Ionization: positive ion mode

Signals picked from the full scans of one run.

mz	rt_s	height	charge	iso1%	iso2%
782.558	284	3.0e3	1	55	-
259.124	284	2.7e3	-	-	-
292.153	284	1.6e4	1	15	-
219.896	284	2.9e3	-	-	-
156.041	285	8.0e3	-	-	-
165.046	285	6.0e3	2	18	-
215.092	285	4.5e3	-	-	-
147.035	285	3.6e3	-	-	-
782.566	285	3.4e3	-	-	-
126.992	286	4.0e3	-	-	-
255.013	286	3.1e3	-	-	-
219.899	286	3.0e3	-	-	-
359.290	287	3.7e3	-	-	-
282.907	289	3.0e3	-	-	-
272.936	289	6.9e3	-	-	-
353.157	290	6.1e3	-	-	-
208.943	290	5.5e3	-	-	-
231.910	290	5.1e3	-	-	-
502.397	291	6.2e3	1	32	-
82.014	291	5.1e3	-	-	-
236.999	291	4.5e3	-	-	-
309.132	291	1.4e4	1	13	-
475.241	292	3.9e3	-	-	-
240.232	292	3.5e3	-	-	-
168.024	292	3.4e3	-	-	-
343.294	292	3.1e3	-	-	-
272.933	292	7.3e3	-	-	-
255.157	292	4.1e3	-	-	-
350.141	294	3.2e3	-	-	-
256.266	294	3.1e3	-	-	-
219.899	294	2.9e3	-	-	-
231.907	294	5.5e3	-	-	-
171.139	294	2.8e3	-	-	-
301.283	295	2.7e3	-	-	-
239.966	295	7.3e3	-	-	-
257.979	295	2.8e3	-	-	-
256.954	295	3.2e3	-	-	-
318.302	296	2.8e3	-	-	-
219.896	296	2.8e3	-	-	-
232.927	297	6.7e3	-	-	-
